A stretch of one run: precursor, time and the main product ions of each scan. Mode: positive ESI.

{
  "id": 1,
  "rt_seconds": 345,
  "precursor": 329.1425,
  "peakList": {"313.2750": 23, "311.2761": 18, "311.2178": 17, "309.1891": 19, "269.2263": 21, "247.2051": 17, "208.1130": 23, "191.1058": 21, "183.1004": 23, "174.1475": 17, "163.0757": 100, "151.1172": 19, "149.0590": 43, "133.0912": 22, "128.1074": 21, "124.0912": 16, "119.0872": 22, "119.0498": 21, "119.0326": 19, "111.0768": 21, "105.0714": 20, "95.0846": 16}
}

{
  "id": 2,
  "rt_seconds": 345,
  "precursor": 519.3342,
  "peakList": {"517.3934": 100, "517.3618": 85, "517.2875": 63, "464.3535": 59, "451.3613": 61, "447.2773": 56, "380.1860": 59, "363.2130": 78, "345.2127": 61, "333.1975": 56, "309.1646": 59, "307.1475": 70, "219.1437": 57, "210.1411": 59, "208.1101": 67, "199.1505": 61, "184.0729": 72, "178.1251": 67, "150.0639": 89, "147.0807": 56, "125.0969": 85, "108.0915": 65}
}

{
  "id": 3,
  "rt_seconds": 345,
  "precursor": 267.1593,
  "peakList": {"267.1557": 100, "251.1986": 35, "249.1785": 10, "249.1565": 14, "249.0999": 5, "221.1529": 13, "209.1283": 18, "203.1895": 14, "195.1408": 19, "193.2039": 15, "175.1476": 15, "169.0787": 8, "161.1263": 6, "150.0956": 9, "137.0209": 9, "135.0767": 16, "125.0981": 11}
}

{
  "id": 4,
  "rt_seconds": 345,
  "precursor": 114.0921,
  "peakList": {"114.0909": 100, "114.0474": 14, "112.9674": 11}
}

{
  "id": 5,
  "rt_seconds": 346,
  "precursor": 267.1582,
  "peakList": {"267.1562": 100, "251.1976": 12, "249.2193": 11, "249.1879": 9, "249.1439": 14, "241.0660": 8, "223.2041": 10, "223.1832": 27, "223.1118": 16, "205.1958": 13, "191.1802": 9, "181.1278": 10, "165.1656": 11, "165.1093": 16, "155.1041": 15, "155.0446": 16, "130.0918": 9, "108.0915": 13, "99.0842": 9, "97.0961": 12, "84.0920": 18}
}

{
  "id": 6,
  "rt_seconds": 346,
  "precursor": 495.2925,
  "peakList": {"493.2994": 36, "439.3294": 23, "423.3650": 30, "397.2290": 22, "361.2118": 22, "352.7161": 26, "332.3075": 23, "295.2073": 22, "291.2040": 22, "269.1707": 22, "267.1559": 37, "239.2390": 23, "215.1409": 21, "195.0963": 32, "187.0939": 23, "184.0717": 100, "155.1041": 60, "139.1105": 23, "136.0784": 30, "123.0419": 35, "97.0687": 21, "88.0474": 21}
}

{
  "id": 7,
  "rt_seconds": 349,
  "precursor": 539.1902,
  "peakList": {"539.1917": 100, "537.3455": 24, "537.3180": 28, "536.3350": 13, "519.7728": 15, "348.2319": 15, "313.1594": 15, "293.2106": 20, "271.2238": 18, "268.1595": 14, "253.1589": 13, "245.1453": 21, "233.1187": 17, "227.1270": 22, "215.1298": 13, "211.1264": 13, "187.1516": 16, "183.1331": 16, "163.0790": 16, "141.0956": 15, "127.0752": 13, "111.0791": 15}
}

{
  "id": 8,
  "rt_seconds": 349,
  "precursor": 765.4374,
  "peakList": {"765.4374": 100, "763.4683": 11, "763.4175": 43, "591.3389": 9, "577.3095": 15, "545.3091": 9, "437.2156": 15, "359.2245": 9, "321.1675": 9, "312.2031": 9, "269.0309": 9, "231.1404": 9, "230.1968": 9, "227.1415": 9, "211.1351": 9, "205.1620": 9, "195.1875": 10, "185.1356": 9, "166.0783": 9, "131.0843": 9, "121.0905": 9, "111.0812": 10}
}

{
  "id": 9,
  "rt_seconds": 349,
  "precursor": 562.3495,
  "peakList": {"562.3428": 100, "560.3185": 54, "559.3708": 47, "559.3277": 62, "546.2396": 47, "541.3532": 42, "525.3312": 54, "473.1675": 47, "467.3375": 44, "445.3618": 51, "435.3075": 52, "398.1711": 41, "311.2136": 46, "307.0915": 56, "293.2081": 64, "278.1251": 47, "254.2183": 42, "227.1312": 68, "181.0130": 40, "167.0241": 40, "97.1052": 43, "97.0257": 47}
}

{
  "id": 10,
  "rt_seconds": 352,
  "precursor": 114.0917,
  "peakList": {"114.0940": 100, "97.0630": 20}
}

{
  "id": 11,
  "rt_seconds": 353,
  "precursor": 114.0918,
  "peakList": {"114.0917": 100, "114.0733": 22}
}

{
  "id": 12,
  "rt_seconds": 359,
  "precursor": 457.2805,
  "peakList": {"457.2759": 100, "455.3419": 22, "421.3260": 16, "387.6928": 17, "375.3045": 15, "344.1877": 15, "333.2186": 17, "307.1852": 18, "291.2034": 17, "267.2134": 15, "245.1236": 16, "217.1666": 18, "207.0222": 15, "203.1181": 15, "189.1120": 15, "161.0982": 15, "155.1115": 20, "139.0632": 16, "114.0918": 17, "111.0799": 15, "97.0645": 16, "89.0610": 18}
}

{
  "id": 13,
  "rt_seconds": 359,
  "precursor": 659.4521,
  "peakList": {"648.9296": 36, "641.4384": 62, "624.4359": 59, "623.4252": 100, "587.4179": 36, "559.4507": 35, "469.3148": 37, "452.3313": 36, "452.3245": 47, "447.2511": 41, "437.3147": 37, "292.2306": 41, "264.1394": 43, "241.2015": 37, "227.1272": 72, "211.1371": 43, "207.1168": 59, "189.1100": 48, "187.1126": 33, "173.1342": 34, "163.1368": 33, "107.0876": 34}
}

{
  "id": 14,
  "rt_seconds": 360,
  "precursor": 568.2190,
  "peakList": {"568.2198": 10, "566.3685": 8, "566.3032": 9, "566.2374": 7, "565.3355": 15, "565.3035": 10, "552.6859": 7, "513.3183": 7, "477.3175": 7, "371.2505": 7, "361.1859": 7, "342.1099": 8, "341.1033": 42, "233.0851": 10, "227.1265": 9, "193.1173": 8, "193.0859": 37, "192.1399": 6, "175.1505": 7, "164.1105": 6, "149.0584": 100, "105.0337": 7}
}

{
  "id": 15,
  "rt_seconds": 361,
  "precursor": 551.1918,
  "peakList": {"549.3690": 19, "549.3510": 8, "549.3359": 13, "548.5327": 9, "541.8276": 8, "455.2680": 8, "427.2971": 7, "423.2683": 7, "341.1028": 16, "303.2208": 8, "258.1104": 8, "242.1813": 8, "227.1317": 8, "211.0949": 7, "193.0881": 35, "169.0664": 10, "163.0767": 7, "150.1035": 9, "150.0639": 9, "149.0609": 100, "149.0384": 7, "105.0390": 17}
}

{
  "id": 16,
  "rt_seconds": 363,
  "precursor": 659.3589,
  "peakList": {"641.4431": 6, "639.4200": 6, "627.3674": 5, "612.5861": 5, "575.3857": 5, "469.3319": 6, "417.3146": 6, "409.2292": 5, "366.1404": 22, "366.0894": 7, "365.1362": 100, "317.2077": 16, "316.3007": 5, "314.1581": 5, "281.0792": 5, "253.2481": 7, "249.1292": 5, "233.1160": 7, "226.0823": 5, "211.0979": 7, "164.0800": 5, "163.0770": 6}
}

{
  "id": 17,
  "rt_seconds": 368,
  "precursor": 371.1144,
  "peakList": {"371.1115": 16, "354.2673": 12, "353.2613": 10, "319.0157": 9, "295.0201": 9, "288.1510": 10, "263.0933": 9, "261.2231": 10, "239.2028": 9, "183.0147": 12, "177.0217": 13, "176.0137": 10, "173.0146": 12, "167.1478": 9, "165.1226": 10, "165.0791": 10, "165.0612": 9, "164.0816": 18, "163.0765": 100, "152.0027": 10, "124.1204": 10, "105.0359": 76}
}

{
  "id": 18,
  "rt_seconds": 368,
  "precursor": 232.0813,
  "peakList": {"223.0055": 13, "216.0247": 14, "215.0236": 32, "213.1280": 22, "209.0779": 26, "200.0599": 15, "200.0233": 14, "197.0127": 57, "180.0018": 18, "172.0938": 8, "163.0792": 15, "160.9943": 24, "106.0395": 16, "105.0339": 100, "105.0146": 14}
}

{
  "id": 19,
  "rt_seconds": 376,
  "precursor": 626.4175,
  "peakList": {"624.4324": 44, "563.3373": 23, "495.2585": 34, "461.3592": 30, "451.2345": 26, "441.2928": 33, "429.7394": 23, "385.6918": 24, "377.2439": 26, "317.1283": 24, "299.2010": 30, "291.2321": 52, "272.1287": 25, "267.1614": 27, "247.2034": 63, "225.1139": 30, "221.1364": 30, "184.0737": 46, "177.1087": 47, "167.1084": 24, "149.0991": 37, "133.0866": 100}
}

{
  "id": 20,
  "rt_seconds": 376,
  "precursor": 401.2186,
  "peakList": {"399.2829": 17, "346.1970": 14, "327.1467": 15, "299.1458": 24, "299.1135": 20, "289.0916": 26, "272.0857": 18, "271.0793": 72, "267.1744": 20, "243.0875": 25, "230.1566": 17, "215.0184": 73, "197.0843": 14, "197.0135": 20, "188.0291": 42, "188.0018": 16, "187.0220": 100, "169.0141": 47, "159.0312": 20, "141.0179": 47, "123.0086": 25, "114.0280": 14}
}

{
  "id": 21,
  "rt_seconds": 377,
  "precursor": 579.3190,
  "peakList": {"579.3129": 100, "577.3391": 15, "561.3483": 12, "549.9675": 12, "393.2238": 29, "391.2077": 16, "371.2413": 19, "291.2305": 15, "277.1751": 12, "275.0572": 14, "255.1614": 12, "247.2044": 15, "227.1267": 38, "211.0939": 18, "187.1074": 12, "177.1114": 43, "165.0912": 12, "163.1115": 15, "133.0849": 26, "121.0638": 18, "98.1053": 11, "85.0644": 12}
}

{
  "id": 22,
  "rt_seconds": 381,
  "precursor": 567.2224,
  "peakList": {"567.2213": 100, "565.3731": 16, "564.6965": 17, "551.4131": 15, "513.3528": 15, "451.2675": 15, "447.3333": 15, "445.1819": 28, "377.2749": 15, "357.2631": 16, "332.6919": 20, "287.1668": 17, "256.1611": 15, "227.1227": 15, "225.1089": 15, "208.1414": 14, "171.1043": 15, "167.1084": 16, "157.0894": 17, "156.0926": 15, "115.0831": 17, "95.0543": 17}
}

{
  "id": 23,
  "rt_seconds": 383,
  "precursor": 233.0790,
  "peakList": {"233.0802": 100, "218.1630": 24, "217.1582": 19}
}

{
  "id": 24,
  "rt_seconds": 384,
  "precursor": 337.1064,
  "peakList": {"337.1066": 100, "335.1956": 10, "335.1705": 12, "329.1492": 15, "321.2343": 16, "319.2956": 15, "315.1210": 16, "292.2336": 14, "280.1772": 10, "279.1681": 12, "271.2985": 13, "249.0683": 12, "241.1617": 11, "197.1124": 16, "187.1238": 16, "179.0698": 10, "158.1095": 19, "155.1090": 17, "155.0743": 17, "153.0893": 13, "151.0681": 14, "107.0979": 17}
}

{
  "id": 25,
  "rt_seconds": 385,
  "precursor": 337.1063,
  "peakList": {"337.1039": 100, "335.2692": 22, "335.2177": 21, "334.7115": 13, "320.2146": 10, "307.0428": 19, "278.1245": 11, "274.2655": 33, "263.1700": 21, "231.0521": 14, "207.0800": 16, "205.1245": 15, "199.0943": 21, "147.1097": 31, "97.0648": 33, "94.0745": 17}
}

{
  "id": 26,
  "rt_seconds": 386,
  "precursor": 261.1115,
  "peakList": {"261.1099": 100, "257.0675": 15, "245.1180": 21, "227.1667": 18, "225.1482": 21, "217.0291": 11, "209.1514": 10, "207.1402": 14, "166.0882": 17}
}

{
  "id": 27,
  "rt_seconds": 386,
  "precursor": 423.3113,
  "peakList": {"423.3147": 88, "421.7563": 59, "421.2840": 54, "416.4807": 48, "394.2776": 66, "390.9944": 54, "386.7022": 55, "377.2407": 55, "308.9860": 45, "279.2348": 54, "277.2218": 55, "275.1401": 48, "263.2382": 86, "253.2281": 43, "224.1333": 45, "210.0913": 46, "183.1381": 50, "179.1419": 48, "163.1473": 61, "125.0660": 46, "109.0648": 43, "97.0654": 100}
}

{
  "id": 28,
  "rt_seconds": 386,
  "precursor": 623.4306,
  "peakList": {"623.4346": 100, "621.4424": 26, "621.4060": 40, "620.4383": 45, "606.4149": 27, "482.2383": 20, "435.3230": 23, "400.3438": 23, "361.2278": 21, "337.0993": 23, "295.1890": 21, "293.2120": 26, "281.2290": 21, "231.1284": 20, "219.1176": 21, "209.1304": 20, "184.0722": 33, "179.1130": 23, "176.1589": 20, "175.1164": 25, "165.0943": 24, "150.1033": 20}
}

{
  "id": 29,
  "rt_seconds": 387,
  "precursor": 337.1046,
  "peakList": {"337.1060": 100, "335.2599": 20, "335.1763": 27, "334.2934": 12, "319.2824": 23, "281.2257": 22, "279.2355": 17, "277.2490": 19, "265.2552": 19, "249.1382": 17, "217.0737": 15, "215.1429": 19, "213.1307": 18, "191.1228": 17, "172.1355": 22, "169.1231": 22, "123.1151": 31, "109.1004": 21}
}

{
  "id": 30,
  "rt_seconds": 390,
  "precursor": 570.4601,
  "peakList": {"570.4536": 100, "568.8370": 12, "568.4489": 16, "568.2957": 14, "555.3604": 13, "554.3208": 14, "553.4355": 27, "429.2434": 16, "408.8032": 13, "369.2433": 13, "311.2617": 13, "297.2574": 12, "293.2094": 13, "254.1990": 14, "230.1542": 11, "227.1326": 15, "223.1449": 13, "221.1373": 19, "171.1021": 13, "129.0945": 11, "117.0681": 11, "105.0675": 13}
}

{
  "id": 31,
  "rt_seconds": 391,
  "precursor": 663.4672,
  "peakList": {"663.4670": 100, "661.4460": 9, "661.3555": 7, "660.3889": 3, "659.5197": 3, "602.3258": 3, "594.9877": 3, "583.2086": 3, "578.3469": 3, "503.3501": 3, "493.3430": 3, "477.2648": 3, "450.3044": 3, "378.2743": 3, "377.2274": 3, "362.2346": 5, "291.1192": 3, "281.2194": 3, "191.1032": 3, "184.0725": 8, "151.0707": 3, "138.0556": 3}
}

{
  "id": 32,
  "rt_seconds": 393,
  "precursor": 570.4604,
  "peakList": {"570.4595": 100, "568.4395": 17, "567.4065": 12, "554.4336": 20, "553.4313": 51, "552.4122": 14, "421.8433": 12, "399.2052": 11, "397.2698": 14, "372.7643": 11, "371.2341": 11, "327.2563": 13, "283.1800": 11, "257.0171": 10, "221.1366": 16, "177.1116": 15, "166.0964": 11, "133.0870": 46, "121.0687": 11, "111.1191": 13, "95.0857": 15, "89.0565": 14}
}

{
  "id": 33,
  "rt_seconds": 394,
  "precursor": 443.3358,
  "peakList": {"443.3369": 100, "441.3183": 13, "428.3382": 3, "425.3256": 5, "381.1617": 3, "375.2131": 3, "345.7498": 4, "333.1834": 4, "292.6777": 3, "289.2163": 4, "266.2612": 3, "258.0010": 4, "257.1029": 4, "239.0607": 3, "205.1218": 4, "161.0810": 4, "147.0784": 4, "125.1027": 4, "125.0626": 3, "117.0918": 4, "89.0651": 4, "85.1179": 3}
}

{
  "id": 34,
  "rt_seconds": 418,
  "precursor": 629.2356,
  "peakList": {"629.2340": 100, "612.4532": 25, "611.4074": 23, "609.4259": 22, "455.3436": 22, "453.3395": 26, "446.3702": 25, "446.1430": 23, "427.3541": 23, "419.3373": 36, "409.1223": 35, "337.0950": 25, "295.1883": 37, "294.8278": 22, "266.1537": 27, "261.1108": 33, "238.1622": 22, "233.1548": 25, "228.1824": 25, "199.1084": 27, "163.1143": 25, "133.0851": 25}
}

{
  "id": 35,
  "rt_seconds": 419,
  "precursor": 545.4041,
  "peakList": {"545.3992": 100, "543.2590": 18, "514.7986": 19, "509.3492": 17, "503.3365": 14, "429.3110": 14, "409.3142": 14, "387.2350": 15, "359.1181": 17, "337.1073": 15, "285.2873": 15, "279.2382": 14, "249.1062": 14, "233.1881": 14, "228.1432": 14, "227.1313": 19, "218.1248": 14, "208.2164": 14, "163.1550": 14, "155.1067": 18, "139.0753": 18, "139.0048": 14}
}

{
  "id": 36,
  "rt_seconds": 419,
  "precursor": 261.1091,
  "peakList": {"261.1093": 100, "243.1421": 18, "232.1675": 17, "227.1247": 10, "170.0070": 16, "165.1195": 20, "164.1179": 19, "149.0945": 25, "126.1181": 4}
}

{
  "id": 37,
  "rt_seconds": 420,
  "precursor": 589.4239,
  "peakList": {"589.4257": 100, "587.3901": 8, "586.4216": 9, "586.3348": 8, "573.3776": 9, "528.2106": 9, "455.2290": 8, "427.3169": 9, "415.3930": 8, "323.1440": 9, "319.7200": 8, "311.2592": 8, "307.1062": 8, "268.1822": 8, "225.1097": 9, "214.1727": 9, "209.1143": 8, "177.1090": 11, "153.0872": 8, "145.1168": 9, "95.0526": 8, "93.0730": 10}
}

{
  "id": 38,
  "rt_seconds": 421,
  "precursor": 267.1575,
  "peakList": {"267.1576": 100, "249.1401": 25, "243.9848": 30, "237.2276": 13, "223.2075": 36, "220.2185": 20, "219.2086": 25, "205.1505": 22, "191.0924": 25, "121.8367": 5}
}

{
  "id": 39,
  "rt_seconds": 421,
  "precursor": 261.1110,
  "peakList": {"261.1094": 100, "230.1539": 13, "229.8941": 12, "227.1666": 13, "225.1481": 11, "205.1586": 14, "194.0074": 2, "165.1271": 8, "156.9923": 8, "143.1107": 9, "127.0681": 11}
}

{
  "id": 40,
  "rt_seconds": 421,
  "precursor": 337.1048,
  "peakList": {"337.1041": 100, "335.2736": 8, "335.1852": 13, "334.6531": 5, "321.2059": 16, "318.2113": 11, "317.2848": 10, "317.2067": 14, "301.2116": 6, "301.0596": 9, "299.2345": 7, "298.1778": 9, "291.2311": 10, "255.7887": 5, "233.0178": 14, "217.0173": 11, "207.1774": 15, "195.1101": 9, "189.1096": 14, "183.0303": 15, "144.0939": 16, "123.0374": 11}
}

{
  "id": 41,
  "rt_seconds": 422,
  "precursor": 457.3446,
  "peakList": {"457.3509": 100, "455.1430": 15, "454.3064": 15, "421.3554": 14, "403.3288": 15, "367.1059": 23, "287.1334": 16, "284.1681": 24, "279.1516": 15, "275.2755": 15, "210.1172": 16, "192.1423": 18, "189.0548": 19, "177.1602": 19, "177.1139": 16, "167.1035": 16, "164.1051": 19, "127.0726": 14, "122.1026": 14, "105.0603": 18, "101.0624": 17, "99.0466": 15}
}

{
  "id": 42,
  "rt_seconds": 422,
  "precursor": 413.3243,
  "peakList": {"413.3211": 100, "397.2646": 10, "378.3050": 13, "378.1849": 12, "318.1971": 20, "297.2363": 13, "271.0756": 11, "269.2230": 11, "261.0902": 15, "239.1281": 14, "226.1652": 11, "226.0215": 15, "214.1751": 24, "213.0836": 14, "189.1260": 11, "187.1457": 9, "176.1531": 12, "157.0596": 13, "123.1169": 17, "121.0990": 13, "111.0453": 11, "92.0573": 16}
}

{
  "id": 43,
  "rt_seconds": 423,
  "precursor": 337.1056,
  "peakList": {"337.1014": 100, "335.2540": 12, "335.1847": 9, "331.8243": 8, "321.2411": 17, "321.1947": 18, "319.1956": 8, "301.2216": 14, "297.2943": 7, "293.0653": 9, "275.2619": 16, "239.0384": 13, "237.0229": 13, "221.0992": 17, "199.1417": 12, "159.0423": 21, "158.9967": 13, "151.1316": 11, "121.1010": 16, "105.0733": 16}
}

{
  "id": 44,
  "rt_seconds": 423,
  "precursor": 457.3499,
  "peakList": {"457.3472": 100, "439.3287": 12, "299.3305": 12, "299.2375": 15, "290.0627": 13, "285.2451": 12, "275.2057": 12, "251.9616": 12, "247.1543": 12, "245.2360": 12, "217.1579": 14, "205.1212": 11, "199.0939": 11, "191.1826": 12, "165.0936": 11, "163.1165": 13, "161.1336": 11, "144.0769": 11, "133.1071": 11, "127.0724": 11, "107.0895": 15, "101.0623": 13}
}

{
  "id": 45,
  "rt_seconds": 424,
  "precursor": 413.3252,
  "peakList": {"413.3207": 100, "396.4190": 10, "395.3531": 13, "377.3057": 18, "333.6806": 12, "307.2342": 10, "288.1935": 12, "286.2428": 11, "239.2355": 12, "238.2263": 12, "175.1051": 14, "173.1290": 13, "141.0548": 10, "137.1302": 10, "135.1158": 17, "133.1002": 11, "122.9555": 11, "111.0430": 14, "109.0687": 18, "107.0895": 14, "107.0524": 14, "95.0872": 10}
}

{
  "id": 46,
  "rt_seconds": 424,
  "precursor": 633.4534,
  "peakList": {"633.4541": 100, "631.4191": 8, "631.2970": 7, "601.3340": 6, "489.2731": 8, "475.2856": 7, "422.4110": 7, "407.2018": 6, "391.3333": 7, "347.1878": 8, "337.1205": 7, "325.2663": 7, "317.1609": 10, "315.1956": 7, "305.2519": 7, "305.2032": 6, "292.1326": 7, "289.2703": 6, "207.1202": 6, "198.1429": 7, "189.1535": 6, "165.1324": 7}
}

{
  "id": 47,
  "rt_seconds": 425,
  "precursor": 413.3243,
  "peakList": {"413.3252": 100, "411.3687": 17, "411.2948": 18, "393.3055": 20, "391.2663": 25, "372.2331": 21, "358.2394": 26, "355.1778": 17, "299.2071": 24, "287.1471": 22, "256.2318": 22, "243.0211": 20, "239.2391": 20, "237.1829": 17, "227.1788": 21, "185.1379": 18, "161.1239": 21, "161.0935": 18, "123.1170": 18, "112.0866": 16, "111.0411": 28, "95.0467": 20}
}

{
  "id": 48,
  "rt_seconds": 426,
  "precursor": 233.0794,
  "peakList": {"233.0802": 100, "216.4605": 28, "189.0057": 16}
}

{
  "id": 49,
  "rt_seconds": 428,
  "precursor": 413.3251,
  "peakList": {"413.3227": 100, "411.3060": 10, "408.8305": 6, "396.2688": 10, "395.3417": 5, "367.2202": 6, "359.2914": 4, "355.7406": 6, "331.1429": 7, "318.0513": 5, "309.1118": 7, "269.2097": 5, "242.0160": 6, "239.2080": 6, "215.1788": 7, "215.0269": 6, "213.1620": 10, "203.1922": 5, "191.1773": 11, "146.1137": 4, "140.9651": 8, "109.0980": 7}
}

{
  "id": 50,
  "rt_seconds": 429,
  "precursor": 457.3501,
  "peakList": {"457.3489": 100, "443.2505": 5, "441.3407": 5, "437.2294": 5, "423.1286": 5, "421.3362": 5, "415.3446": 5, "411.3121": 5, "409.3394": 5, "343.2701": 6, "259.2889": 5, "259.2406": 5, "251.2425": 6, "245.2340": 7, "200.1471": 5, "184.1290": 7, "172.1277": 6, "161.1277": 6, "125.0918": 7, "125.0406": 5, "111.1212": 6, "87.0433": 6}
}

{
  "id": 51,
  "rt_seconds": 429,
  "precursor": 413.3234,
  "peakList": {"413.3234": 100, "411.3102": 21, "410.8155": 5, "397.3095": 7, "393.2895": 8, "387.2047": 7, "379.3177": 6, "368.2220": 5, "303.2275": 6, "279.2389": 8, "269.1846": 6, "223.0262": 8, "191.1807": 6, "173.0957": 6, "169.1025": 9, "165.1711": 9, "163.1096": 7, "157.0951": 5, "139.1555": 8, "115.0793": 11, "112.0699": 10, "95.0877": 8}
}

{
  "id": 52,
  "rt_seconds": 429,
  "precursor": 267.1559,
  "peakList": {"267.1573": 100, "265.1418": 7, "250.1483": 8, "250.0413": 10, "249.1373": 14, "231.1133": 15, "227.2634": 8, "207.2020": 15, "178.1682": 12, "171.1180": 14, "169.0817": 14}
}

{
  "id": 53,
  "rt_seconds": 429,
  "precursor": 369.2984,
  "peakList": {"369.2985": 100, "367.3016": 12, "367.2253": 19, "367.1375": 11, "353.2858": 17, "297.2647": 11, "294.2953": 11, "293.2820": 11, "279.1557": 14, "245.0407": 14, "239.2859": 11, "239.2386": 15, "227.0592": 11, "203.1787": 12, "193.1518": 15, "173.1272": 12, "170.1945": 16, "136.0951": 11, "123.1195": 14, "115.0753": 20, "101.0567": 14, "97.0673": 15}
}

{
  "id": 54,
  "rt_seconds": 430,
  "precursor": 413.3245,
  "peakList": {"413.3257": 100, "411.3792": 29, "411.3568": 15, "411.3098": 31, "398.6928": 20, "395.3557": 17, "395.3218": 10, "375.1758": 13, "372.1924": 11, "313.2729": 11, "293.2854": 11, "291.2155": 14, "266.2622": 12, "229.1440": 14, "225.1641": 15, "217.0184": 14, "201.1630": 11, "175.1127": 13, "175.0272": 10, "157.0779": 17, "109.0902": 14, "109.0653": 15}
}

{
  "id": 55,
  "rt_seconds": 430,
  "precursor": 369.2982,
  "peakList": {"369.3003": 100, "367.2900": 23, "367.2603": 27, "365.1377": 27, "352.2840": 16, "351.2569": 20, "349.3076": 33, "340.3914": 31, "335.2998": 23, "335.1978": 35, "293.2820": 12, "289.1495": 27, "288.0433": 21, "283.1566": 17, "283.0628": 17, "269.3060": 22, "268.2677": 21, "229.0114": 29, "225.2239": 21, "157.1203": 29, "91.0554": 29}
}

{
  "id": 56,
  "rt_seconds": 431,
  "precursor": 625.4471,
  "peakList": {"625.4462": 100, "623.4379": 39, "611.4537": 24, "607.4437": 40, "546.9421": 20, "526.3538": 16, "438.3431": 20, "437.3394": 72, "429.2290": 19, "420.3378": 21, "419.3325": 44, "337.2497": 18, "295.2386": 16, "284.2022": 25, "229.1542": 17, "227.1351": 16, "201.1274": 23, "197.1268": 16, "189.1209": 24, "188.1553": 17, "173.0955": 26, "159.1144": 18}
}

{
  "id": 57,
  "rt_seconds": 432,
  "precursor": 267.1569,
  "peakList": {"267.1555": 100, "265.1869": 19, "250.0945": 9, "243.0679": 17, "226.2464": 8, "209.1200": 18, "185.1219": 15}
}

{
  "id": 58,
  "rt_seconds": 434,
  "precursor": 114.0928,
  "peakList": {"114.1163": 22, "114.0919": 100, "114.0263": 12, "113.0671": 13}
}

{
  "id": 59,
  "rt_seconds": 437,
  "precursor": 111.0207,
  "peakList": {"109.0174": 91, "98.9578": 50, "84.9455": 100}
}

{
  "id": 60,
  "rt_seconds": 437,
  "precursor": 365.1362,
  "peakList": {"365.1398": 100, "363.2411": 9, "334.0719": 10, "331.2569": 18, "324.2590": 15, "250.0951": 16, "245.0535": 14, "239.2400": 15, "185.1142": 19, "181.1929": 17, "170.1090": 22, "157.1003": 16, "128.0696": 26}
}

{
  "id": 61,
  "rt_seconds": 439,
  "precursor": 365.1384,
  "peakList": {"365.1370": 100, "363.2863": 17, "363.2028": 18, "363.1003": 14, "355.2050": 25, "350.1934": 22, "334.0570": 21, "309.0815": 19, "273.2613": 28, "265.1484": 26, "247.1307": 25, "233.0429": 19, "216.0100": 21, "151.0956": 21, "97.1043": 25}
}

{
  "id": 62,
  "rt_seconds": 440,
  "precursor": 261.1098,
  "peakList": {"261.1089": 100, "228.1703": 18, "209.1543": 25, "205.0732": 33, "188.1497": 10, "161.1331": 30, "125.0670": 27, "115.9802": 23, "99.0763": 17}
}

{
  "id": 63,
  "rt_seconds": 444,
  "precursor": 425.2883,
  "peakList": {"425.2876": 100, "423.3322": 8, "423.2645": 7, "410.3521": 7, "405.2885": 8, "385.2662": 6, "332.2130": 6, "327.2372": 7, "291.2359": 11, "289.1752": 8, "277.2151": 7, "264.1917": 6, "251.1186": 6, "233.0390": 9, "221.2269": 8, "217.1875": 6, "193.1595": 8, "191.1746": 7, "177.1642": 7, "175.1317": 7, "161.0959": 6, "127.0724": 7}
}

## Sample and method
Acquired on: maXis
Run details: run type: blank; method: reverse phase C18, positive ESI, Maxis Impact II
Data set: Lululemon clothes study
Keywords: clothes, beauty
